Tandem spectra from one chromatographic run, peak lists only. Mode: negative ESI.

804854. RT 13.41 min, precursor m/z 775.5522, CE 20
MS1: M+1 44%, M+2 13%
168.0412 (984) 268.9828 (311) 281.2461 (3142) 283.2612 (1261) 284.2455 (398) 285.2491 (272) 293.0003 (190) 307.1826 (108) 327.2368 (692) 328.2343 (1359) 446.3029 (365) 447.3103 (351) 464.2770 (485) 464.3094 (277) 465.3166 (339) 465.4983 (101) 511.2891 (266) 715.5750 (9423) 715.6632 (268) 716.5842 (162) 773.8431 (178) 775.5461 (9999)

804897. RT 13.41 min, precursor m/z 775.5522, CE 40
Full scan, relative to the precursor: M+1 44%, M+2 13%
152.9929 (2342) 163.1481 (461) 168.0428 (6415) 196.0338 (591) 203.1821 (410) 229.1942 (518) 253.2166 (978) 255.2112 (605) 281.2496 (9999) 283.2666 (3547) 284.2466 (303) 446.2990 (1346) 448.2899 (839) 449.3147 (282) 464.3130 (879) 465.3051 (1030) 470.0293 (613) 509.9911 (362) 715.5773 (6215) 715.9858 (283) 716.5645 (289) 775.5538 (379)

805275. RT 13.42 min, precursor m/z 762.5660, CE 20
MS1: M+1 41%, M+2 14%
154.9751 (107) 227.1271 (274) 253.2158 (7460) 253.2762 (219) 254.0944 (107) 255.2356 (1488) 259.1745 (691) 315.2360 (543) 324.2832 (249) 324.7005 (143) 416.0117 (395) 419.2498 (377) 675.4788 (168) 676.6719 (170) 702.5422 (9999) 702.7571 (116) 702.9874 (102) 703.0323 (104) 703.0941 (207) 703.1456 (122) 703.5457 (1859)

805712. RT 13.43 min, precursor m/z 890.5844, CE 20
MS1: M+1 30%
233.0213 (619) 233.9859 (281) 241.0099 (404) 248.9671 (214) 307.2649 (116) 480.1124 (117) 582.3206 (214) 878.9413 (97) 890.5844 (9999)

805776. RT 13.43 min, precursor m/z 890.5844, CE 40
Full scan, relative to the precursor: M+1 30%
152.9941 (3042) 153.9967 (1136) 241.0108 (6518) 241.9990 (508) 281.2455 (1449) 283.2627 (9999) 284.2278 (647) 284.2657 (3271) 307.2562 (603) 308.2676 (2170) 309.2712 (753) 310.2823 (1203) 315.0530 (1197) 417.2322 (500) 419.2577 (1428) 419.4628 (1285) 420.2701 (1858) 445.2758 (287) 462.9901 (1167) 582.3027 (1695) 597.2934 (1192) 890.5868 (7265)

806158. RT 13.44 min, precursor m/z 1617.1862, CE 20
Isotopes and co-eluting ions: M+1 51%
281.2485 (274) 671.9515 (171) 770.5704 (2438) 771.1078 (160) 771.5675 (1897) 772.7598 (159) 772.9722 (166) 773.0325 (438) 796.5705 (170) 804.5695 (710) 805.5605 (222) 830.5874 (7944) 831.5934 (9999) 831.9127 (174) 832.1124 (203) 832.1572 (489) 832.6042 (919) 857.6115 (663) 1264.5226 (264) 1557.0396 (240) 1557.1600 (696) 1617.1813 (7201)

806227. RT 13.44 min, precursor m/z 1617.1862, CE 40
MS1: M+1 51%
281.2508 (1748) 282.2530 (685) 383.1360 (773) 424.4493 (614) 770.5692 (9867) 771.5725 (9999) 771.7059 (536) 771.9679 (204) 772.5816 (292) 772.9080 (350) 797.5715 (177) 805.5773 (512) 830.5109 (291) 830.5892 (3340) 831.5945 (3950) 832.7785 (168) 857.6036 (757) 864.5681 (251) 865.3105 (287) 899.6079 (196) 1193.0286 (186) 1557.3905 (458)

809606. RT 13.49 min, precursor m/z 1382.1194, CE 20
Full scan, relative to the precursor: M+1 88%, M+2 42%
281.2450 (274) 417.2441 (166) 770.5696 (2583) 770.7706 (137) 771.2536 (137) 771.5629 (214) 830.4366 (189) 830.5929 (9999) 830.7125 (208) 831.3950 (126) 831.6003 (619) 832.1839 (171)

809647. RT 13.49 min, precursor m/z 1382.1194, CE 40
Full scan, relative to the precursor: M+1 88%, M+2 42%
281.2485 (1942) 488.3085 (112) 506.3227 (197) 770.5724 (9999) 771.5679 (556) 830.5890 (1057) 831.5921 (214)

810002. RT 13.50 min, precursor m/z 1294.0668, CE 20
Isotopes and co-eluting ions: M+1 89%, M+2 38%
456.2515 (184) 742.5386 (9999) 743.0086 (117) 743.5401 (1423) 744.2183 (138)

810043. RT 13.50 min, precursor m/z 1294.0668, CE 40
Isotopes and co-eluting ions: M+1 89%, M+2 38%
253.2177 (218) 279.2314 (741) 281.2473 (5649) 282.2495 (380) 283.2639 (206) 307.2641 (243) 458.2532 (139) 460.2844 (173) 463.3042 (388) 708.3767 (141) 742.5393 (9999) 742.6354 (226) 742.9092 (156) 743.1174 (129) 743.5380 (1808)

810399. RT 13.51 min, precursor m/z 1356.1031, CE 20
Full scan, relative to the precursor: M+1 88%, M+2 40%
281.2426 (130) 744.5515 (3762) 745.5567 (350) 804.5744 (9999) 804.7157 (153) 804.8502 (125) 805.5836 (1124)

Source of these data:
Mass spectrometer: Agilent 6560 Ion Mobility
Run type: pooled QC
Method: negative mode, DDA, reversed phase lipidomics
Sample: chromatography: Reversed phase; Thermo Hypersil GOLD aQ (100 x 2.1mm,1.9um); material: Kidney
Study: Hypertonic stress promotes intracellular lipid accumulation via glutamine anaplerosis
